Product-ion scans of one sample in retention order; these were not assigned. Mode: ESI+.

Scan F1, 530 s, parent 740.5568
strong (>30%): 603.5425 184.0745 740.5499 413.2734 686.4578 733.5687 725.5663 379.2269 583.8602 726.5677 226.9539 382.3021
medium (5-30%): 361.2718 465.2214

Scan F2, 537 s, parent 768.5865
strong (>30%): 184.0761 164.0101
medium (5-30%): 709.5092 195.0071 766.5541 629.5626 625.5354 185.0821 766.6317 623.5116 707.5130 413.2632 626.5317 726.5655

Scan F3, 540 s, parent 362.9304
strong (>30%): 158.9647 226.9519 361.3300 361.1999 127.0740 361.1621 90.9755 300.8889
medium (5-30%): 318.3122 306.2009 327.2257 360.2814 106.0019 275.1284

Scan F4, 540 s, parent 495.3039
strong (>30%): 495.3044
medium (5-30%): 158.9645 382.3638 280.9757 220.9413 493.2506 382.8904 381.0351 380.1343 226.9506 402.8570 360.8369 247.0612 327.2401

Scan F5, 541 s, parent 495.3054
strong (>30%): 495.3019
medium (5-30%): 158.9681 220.9398 184.0768 302.2886 226.9633 129.9845 125.0005 222.9129 242.0103 443.1556 342.2925 172.1187 288.9410

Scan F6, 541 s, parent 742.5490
strong (>30%): 184.0755 601.5277
medium (5-30%): 603.5374 604.5389 164.0087 602.5316 703.4709 363.2861 339.2991 120.9675 725.5882 145.9961 583.5217 205.1958

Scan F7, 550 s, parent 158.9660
strong (>30%): 146.0844 145.0796 104.0521 156.0823

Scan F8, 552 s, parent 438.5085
strong (>30%): 438.5076
weak (<5%): 270.3153 214.2543 371.2813 242.2898 107.9719 238.0144 396.3247 243.2944 116.0548 436.4319 186.2277 436.4028 322.6910

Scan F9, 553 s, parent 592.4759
strong (>30%): 104.1088 592.4818 184.0772
medium (5-30%): 258.1121 128.9564 158.9723 438.5215 262.9240 135.0035 317.2159 487.8729 310.9168 301.2066 332.8841

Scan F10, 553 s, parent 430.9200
strong (>30%): 158.9653 226.9571 313.2126
medium (5-30%): 312.3080 429.3159 364.2398 197.0898 110.1083 311.3135 371.2506 343.1989 282.8670 409.4629 321.2411

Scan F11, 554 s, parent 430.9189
strong (>30%): 429.3183 158.9677 226.9530 98.9852 203.0604 299.9334 90.9726 134.0663 311.2011 243.0734 359.1377 159.9726 125.0206 176.9671

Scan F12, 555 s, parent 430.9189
strong (>30%): 158.9657 226.9558 160.9735 429.1698
medium (5-30%): 278.9079 302.0119 316.1711 429.3595 90.9764 388.3853 311.3030 312.6915 159.1279

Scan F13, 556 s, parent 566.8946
strong (>30%): 226.9522 158.9656
medium (5-30%): 503.3395 412.8487 267.9139 199.1712 295.1274 500.8556 502.5094 565.3343 146.9772 296.7125 565.3791 184.0795

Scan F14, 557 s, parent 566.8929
strong (>30%): 226.9549
medium (5-30%): 158.9645 135.0081 500.8110 147.0616 401.2648 227.9599 563.3792 123.0413 184.0849 434.9074 163.0202 439.5182 466.4204

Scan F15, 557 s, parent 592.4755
strong (>30%): 184.0760 592.4705 104.1077 115.0877
medium (5-30%): 105.1095 249.1145 137.1346 433.2861 90.9764 142.9445 417.3779 321.2304 456.8465 505.3731

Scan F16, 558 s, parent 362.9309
strong (>30%): 270.2448 236.7419 300.8988 361.2075 167.1447 226.9633 158.9675 282.8838
medium (5-30%): 346.1659 184.0903 240.1192

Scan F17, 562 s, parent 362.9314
strong (>30%): 158.9643 282.8771 230.0560 361.2529 346.2029
medium (5-30%): 187.1380 140.1482 243.0578 301.8978

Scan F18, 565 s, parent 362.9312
strong (>30%): 158.9660 226.9532
medium (5-30%): 278.9178 263.2597 319.1862 300.8992 179.1047 361.2651 262.2435 345.2371 361.1772 184.0822 323.9901 161.1174

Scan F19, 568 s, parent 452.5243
strong (>30%): 452.5244
medium (5-30%): 301.1513 242.2921 203.9092 385.1642 317.2124 385.3790 187.0345 394.1920 333.0839
weak (<5%): 450.7247

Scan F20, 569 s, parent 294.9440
strong (>30%): 158.9661
medium (5-30%): 90.9752 123.0391 178.1737 140.9622 271.0503 227.1013 226.9544 292.2080 293.2022 235.0912 278.9012

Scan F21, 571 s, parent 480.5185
strong (>30%): 480.5179
medium (5-30%): 230.9262 326.3479 477.7843 140.9622 343.1878 290.2314 374.2785 240.9062 442.3223 258.8928 309.1822 429.2729 320.2538

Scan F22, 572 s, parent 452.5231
strong (>30%): 452.5225
medium (5-30%): 413.2831 242.2877 256.3008 435.2063 240.2364 322.8698 382.8359 449.0236 184.0741 414.2693 171.0030 423.2001 137.0624

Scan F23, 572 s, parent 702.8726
strong (>30%): 184.0760 226.9532
medium (5-30%): 339.2927 362.9289 340.2922 185.0773 364.2626 311.2608 104.1083 158.9681 208.1427 341.2954 153.1277 440.2946

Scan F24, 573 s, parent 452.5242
strong (>30%): 452.5234
medium (5-30%): 235.1431 238.0359 140.9622 301.1438 383.2951 228.2725 301.8943 163.1498 278.9045 310.1768 387.8560 421.1678
weak (<5%): 308.7134

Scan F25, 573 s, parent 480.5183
strong (>30%): 480.5169
medium (5-30%): 122.9530 298.9897 190.9249 242.8748 277.1425 228.2304 189.0158 443.3358 257.2703 256.2738 140.9551 193.1257 441.3071

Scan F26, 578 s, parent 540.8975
strong (>30%): 200.9543 336.9333 226.9552 502.4988 202.9980 503.5048 538.4503
medium (5-30%): 158.9648 201.9552 223.1596 539.3882 499.2668 308.9093 369.1904

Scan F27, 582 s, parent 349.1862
strong (>30%): 349.1845
medium (5-30%): 233.0937 235.1461 195.1027 347.2480 242.9245 264.2843 182.9553 208.9676

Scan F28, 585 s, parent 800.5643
strong (>30%): 184.0756
medium (5-30%): 164.0111 800.5698 146.9865 621.4922 759.5380 796.5481 758.5400 798.5487 745.4948 757.5264 797.5400 756.5246 441.3058

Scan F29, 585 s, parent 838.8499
strong (>30%): 430.9220 226.9497 362.9308 158.9623 336.9342 498.9059
medium (5-30%): 216.9277 780.5815 618.7996 431.9156 834.6815 361.2945 835.5433 835.6714

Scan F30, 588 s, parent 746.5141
strong (>30%): 184.0756 746.5177 744.4943 705.4968 200.9559 603.5406
medium (5-30%): 361.2815 164.0089 226.9557 336.9323 703.4628 404.9129 604.5393 270.9715

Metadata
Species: Homo sapiens
Mass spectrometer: maXis
Sample: extract: ethyl acetate then methanol; method: Bruker maXis qTOF, positive mode, LC-MS/MS; material: sputum; clinical group: cystic fibrosis
Data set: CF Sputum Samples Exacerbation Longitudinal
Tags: cystic fibrosis, sputum
MassIVE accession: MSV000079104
